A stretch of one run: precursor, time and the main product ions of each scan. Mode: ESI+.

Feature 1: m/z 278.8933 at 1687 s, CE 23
m/z,intensity
69.096,281
80.948,263
95.978,246
101.943,267
130.881,223
168.219,289
202.078,999
203.082,286

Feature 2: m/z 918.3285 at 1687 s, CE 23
m/z,intensity
202.078,999
325.113,359
407.869,231
699.408,269

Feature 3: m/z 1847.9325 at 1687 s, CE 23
m/z,intensity
174.818,244
202.077,999
225.459,244
246.705,203
319.503,213
382.990,242
423.278,261
1031.554,240
1348.752,269
1555.298,258

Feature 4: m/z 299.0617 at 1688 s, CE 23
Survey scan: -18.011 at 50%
m/z,intensity
61.058,142
169.157,153
202.078,999
203.083,180
299.061,264

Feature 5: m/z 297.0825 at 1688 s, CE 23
m/z,intensity
69.089,206
128.930,223
175.105,201
202.078,999
235.737,165
281.052,254

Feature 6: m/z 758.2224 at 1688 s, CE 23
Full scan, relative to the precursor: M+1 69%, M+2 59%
m/z,intensity
149.045,96
167.056,122
202.077,230
221.084,144
225.043,79
239.094,192
281.051,403
295.103,88
299.061,999
341.018,65
355.070,427
359.028,386
369.121,45
415.036,395
429.088,598
503.107,660
758.221,63

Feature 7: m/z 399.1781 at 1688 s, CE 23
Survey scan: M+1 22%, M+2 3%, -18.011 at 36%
m/z,intensity
105.981,14
163.042,18
179.930,14
181.217,15
202.078,94
217.164,13
277.740,22
399.177,999

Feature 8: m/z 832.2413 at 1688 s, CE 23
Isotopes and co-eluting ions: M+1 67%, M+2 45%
m/z,intensity
202.078,255
221.085,96
239.095,245
264.945,60
281.052,162
299.061,368
304.693,61
355.070,999
359.029,84
371.228,67
397.671,61
415.037,135
429.088,189
503.108,70

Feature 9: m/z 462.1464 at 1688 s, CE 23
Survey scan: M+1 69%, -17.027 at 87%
m/z,intensity
185.057,179
202.078,999
242.239,171
365.987,162
426.084,183

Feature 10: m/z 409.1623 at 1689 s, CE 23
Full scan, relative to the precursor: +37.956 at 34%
m/z,intensity
65.947,239
113.106,202
118.957,187
202.078,829
237.892,197
330.239,214
409.163,999

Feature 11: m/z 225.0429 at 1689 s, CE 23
m/z,intensity
108.091,174
133.900,201
167.878,214
202.077,999
225.043,663

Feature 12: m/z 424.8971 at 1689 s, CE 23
m/z,intensity
86.888,302
115.044,273
155.031,323
199.183,289
202.078,999
298.066,319
304.945,320
372.312,330

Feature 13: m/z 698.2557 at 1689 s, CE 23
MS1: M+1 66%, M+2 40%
m/z,intensity
80.948,299
202.078,999
221.084,605
229.842,236
239.095,647
295.104,547
342.206,249
344.255,232
369.121,653
405.742,237

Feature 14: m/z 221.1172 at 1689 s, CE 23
m/z,intensity
84.094,88
86.048,75
90.976,348
194.059,72
198.061,71
202.077,427
203.085,79
221.117,999

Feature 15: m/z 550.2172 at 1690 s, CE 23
m/z,intensity
68.060,225
81.886,225
109.983,248
202.078,999
203.082,219
229.760,215
231.995,219
454.524,216
460.898,221

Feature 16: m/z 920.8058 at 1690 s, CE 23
m/z,intensity
160.888,243
202.078,999
204.103,228
243.133,244
325.115,242
381.107,250
447.362,240
579.371,242
657.875,283

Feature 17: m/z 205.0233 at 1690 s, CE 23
m/z,intensity
67.097,100
68.017,116
82.068,107
88.902,118
88.978,167
202.078,707
205.023,999

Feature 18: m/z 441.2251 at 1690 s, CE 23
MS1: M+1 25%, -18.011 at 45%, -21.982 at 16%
m/z,intensity
73.034,36
75.986,32
87.093,35
87.124,31
111.999,31
133.969,35
135.158,33
144.086,33
184.069,30
202.078,173
363.949,34
441.224,999

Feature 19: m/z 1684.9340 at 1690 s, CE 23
m/z,intensity
202.078,999
231.910,211
247.351,205
276.685,196
467.470,243
844.056,260

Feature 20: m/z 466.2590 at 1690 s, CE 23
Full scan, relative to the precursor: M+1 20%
m/z,intensity
58.145,208
62.568,199
66.753,163
202.078,999
204.051,205
263.647,195
421.865,190

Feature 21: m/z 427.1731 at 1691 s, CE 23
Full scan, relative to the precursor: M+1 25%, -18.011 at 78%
m/z,intensity
50.901,98
69.001,104
202.078,529
203.083,125
278.324,98
398.908,108
427.172,999

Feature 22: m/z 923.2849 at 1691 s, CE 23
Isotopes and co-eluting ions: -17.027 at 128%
m/z,intensity
202.077,576
277.076,112
438.019,102
448.459,113
453.354,117
516.202,110
546.727,105
548.823,109
608.216,108
702.915,99
831.505,117
923.287,999

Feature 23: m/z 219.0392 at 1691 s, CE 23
m/z,intensity
77.891,197
88.978,218
146.166,196
202.078,999
219.038,948

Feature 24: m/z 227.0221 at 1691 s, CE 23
m/z,intensity
50.080,176
51.020,161
89.096,157
90.977,209
120.104,199
166.148,155
202.077,999

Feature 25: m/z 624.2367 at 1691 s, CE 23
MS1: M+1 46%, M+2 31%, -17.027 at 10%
m/z,intensity
129.068,230
135.977,221
202.078,999
221.085,285
239.096,337
295.104,646
589.861,232

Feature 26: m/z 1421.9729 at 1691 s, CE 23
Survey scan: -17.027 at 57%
m/z,intensity
202.077,999
252.241,220
262.726,197
648.837,241
849.788,208
1124.131,251
1421.979,923

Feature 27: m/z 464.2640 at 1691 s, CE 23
m/z,intensity
64.047,200
202.078,999
216.885,188
217.009,189
312.372,221

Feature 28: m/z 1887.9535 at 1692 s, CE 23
m/z,intensity
202.078,999
202.949,291
250.232,281
341.452,320
391.350,329
656.471,269
740.557,276
1184.929,357

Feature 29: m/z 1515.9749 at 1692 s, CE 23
m/z,intensity
176.142,273
199.827,270
202.078,999
248.501,280
257.325,291
271.310,251
356.815,376
406.328,294
606.591,306
619.183,317
728.546,302
912.908,289
1317.920,298
1456.440,280

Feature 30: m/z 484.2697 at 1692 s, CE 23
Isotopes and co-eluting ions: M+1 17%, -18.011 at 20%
m/z,intensity
80.895,248
143.165,233
202.078,999
484.276,568

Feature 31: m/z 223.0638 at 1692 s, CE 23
m/z,intensity
103.968,121
202.077,827
223.064,999

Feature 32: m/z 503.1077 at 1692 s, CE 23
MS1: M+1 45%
m/z,intensity
55.962,214
68.071,209
167.055,264
202.078,999
266.995,198
281.051,219
299.062,852
359.029,328
415.036,725
490.388,220

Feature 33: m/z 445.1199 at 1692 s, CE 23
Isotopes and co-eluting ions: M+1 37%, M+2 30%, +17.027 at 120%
m/z,intensity
53.923,158
59.902,161
202.077,999
202.792,178
203.085,193
303.372,199
359.029,486
373.421,178
403.976,174

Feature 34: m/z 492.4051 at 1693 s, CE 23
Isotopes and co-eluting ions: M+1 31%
m/z,intensity
53.561,147
54.873,130
63.920,132
83.836,134
87.752,140
130.242,137
151.927,154
163.376,142
202.077,999

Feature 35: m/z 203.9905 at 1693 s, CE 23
m/z,intensity
76.979,110
88.978,191
95.880,113
103.030,126
161.912,119
202.060,121
202.078,608
203.990,999

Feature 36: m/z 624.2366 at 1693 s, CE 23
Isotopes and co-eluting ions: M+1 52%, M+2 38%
m/z,intensity
69.013,156
80.948,179
170.188,151
202.077,999
234.929,152

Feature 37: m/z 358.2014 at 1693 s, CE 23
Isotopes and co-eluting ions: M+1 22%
m/z,intensity
85.055,204
88.978,204
202.078,999
298.050,215

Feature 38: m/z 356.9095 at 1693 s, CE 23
m/z,intensity
129.174,264
144.105,313
202.078,999

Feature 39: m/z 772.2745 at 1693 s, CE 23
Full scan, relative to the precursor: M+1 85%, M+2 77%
m/z,intensity
80.948,201
107.967,195
162.163,229
202.077,999
333.183,195
353.296,201

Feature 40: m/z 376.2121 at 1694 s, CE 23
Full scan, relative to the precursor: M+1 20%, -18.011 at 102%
m/z,intensity
162.140,175
174.790,194
202.078,999
208.767,197
253.147,168

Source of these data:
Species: Homo sapiens
Mass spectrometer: Thermo Orbitrap Exploris 240
Treatment: HCMV infection (TB40/E-GFP)
Time: 24 hours post infection
Strain: HFF-hTERT fibroblasts
Material: cultured fibroblast cells
This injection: chromatography: Reversed phase; Phenomenex Kinetex C18 (100 x 2.1mm,2.6um); sample source: Primary human fibroblast cells (HFF)
Dataset: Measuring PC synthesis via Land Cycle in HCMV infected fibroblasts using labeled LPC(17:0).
